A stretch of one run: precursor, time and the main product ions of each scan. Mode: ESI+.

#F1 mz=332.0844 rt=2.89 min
{124.0751, 0.08}; {129.0559, 0.11}; {137.0589, 0.15}; {145.0317, 0.07};
{149.0618, 0.20}; {163.0406, 0.75}; {164.0416, 0.07}; {193.0140, 0.07};
{237.0363, 0.05}; {259.0518, 0.09}; {268.0591, 0.29}; {271.0542, 0.09};
{313.0565, 0.06}; {332.0838, 1.00}

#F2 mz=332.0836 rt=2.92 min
{85.0292, 0.33}; {149.0583, 0.19}; {163.0394, 0.85}; {164.0430, 0.13};
{211.0680, 0.12}; {219.0210, 0.11}; {237.0095, 0.13}; {259.0582, 0.56};
{268.0584, 0.94}; {271.0416, 0.11}; {273.0251, 0.12}; {295.0543, 0.11};
{300.1142, 0.12}; {332.0851, 1.00}

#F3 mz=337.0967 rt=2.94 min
{86.0953, 0.83}; {109.0626, 0.89}; {123.0736, 0.91}; {166.0621, 0.83};
{192.0405, 1.00}; {208.0206, 0.94}; {225.0834, 0.77}; {235.0958, 0.83};
{260.0807, 0.71}; {269.1483, 0.74}; {271.1352, 0.86}; {277.0932, 0.74};
{283.9933, 0.71}; {319.1086, 0.86}

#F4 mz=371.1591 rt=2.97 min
{138.9899, 0.69}; {201.9617, 0.61}; {204.0594, 0.56}; {247.9289, 0.73};
{252.0424, 0.53}; {267.9387, 0.87}; {280.9451, 0.82}; {319.0080, 0.56};
{328.6917, 0.56}; {331.9548, 0.55}; {338.9900, 0.79}; {349.0095, 1.00};
{360.0091, 0.73}; {365.9527, 0.66}

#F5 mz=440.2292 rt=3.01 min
{171.0914, 0.06}; {229.1478, 0.02}; {245.1402, 0.05}; {259.1575, 0.03};
{273.1402, 0.07}; {292.1900, 0.03}; {317.1573, 0.03}; {318.1124, 0.02};
{318.1687, 1.00}; {319.1729, 0.16}; {350.0348, 0.02}; {357.4157, 0.02};
{413.2095, 0.03}; {440.2312, 0.55}

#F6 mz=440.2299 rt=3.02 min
{154.0968, 0.03}; {212.1202, 0.02}; {214.1261, 0.02}; {259.1541, 0.06};
{273.1364, 0.06}; {274.1462, 0.02}; {317.1618, 0.04}; {318.1689, 1.00};
{319.1705, 0.21}; {320.1696, 0.02}; {440.2307, 0.71}

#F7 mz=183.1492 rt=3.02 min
{85.0634, 0.06}; {99.0531, 0.07}; {100.0626, 0.06}; {101.9411, 0.06};
{113.9653, 0.15}; {131.9715, 0.06}; {141.9580, 0.06}; {147.0487, 0.06};
{156.1394, 1.00}; {157.1416, 0.19}; {159.9681, 0.25}; {160.9702, 0.07};
{177.9710, 0.07}; {183.1514, 0.68}

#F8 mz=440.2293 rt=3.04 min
{154.0972, 0.03}; {245.1462, 0.02}; {259.1559, 0.03}; {273.1359, 0.06};
{318.1696, 1.00}; {319.1715, 0.20}; {438.2116, 0.02}; {440.2296, 0.64}

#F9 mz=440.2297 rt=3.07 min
{245.1395, 0.03}; {259.1551, 0.04}; {273.1326, 0.04}; {318.1689, 1.00};
{319.1703, 0.14}; {320.1774, 0.02}; {438.2100, 0.02}; {440.2298, 0.43}

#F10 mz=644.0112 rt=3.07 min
{254.9250, 0.06}; {270.9779, 0.06}; {288.9319, 0.09}; {423.1115, 0.06};
{475.2006, 0.06}; {521.9983, 0.06}; {550.4277, 0.06}; {563.6418, 0.06};
{602.0345, 0.10}; {623.0376, 0.06}; {631.0326, 0.08}; {640.9611, 0.08};
{641.0013, 0.18}; {644.0125, 1.00}

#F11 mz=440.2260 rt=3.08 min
{245.1397, 0.03}; {259.1551, 0.05}; {273.1362, 0.07}; {274.1404, 0.04};
{318.1684, 1.00}; {319.1754, 0.18}; {320.1732, 0.03}; {440.2276, 0.86}

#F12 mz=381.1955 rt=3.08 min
{81.9061, 0.12}; {134.0622, 0.13}; {155.0730, 0.14}; {164.0741, 0.16};
{186.1041, 0.15}; {214.1314, 0.13}; {258.1307, 0.11}; {259.1323, 1.00};
{260.1331, 0.15}; {261.1324, 0.12}; {309.9980, 0.11}; {337.2027, 0.12};
{350.0161, 0.13}; {381.1918, 0.63}

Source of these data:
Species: Homo sapiens
MS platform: impact
Run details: extract: ethanol-water (9:1); method: C18 reverse phase, ESI positive, Maxis Impact HD; material: feces; clinical group: healthy; time: day 24
Title: Malawi Legume Study
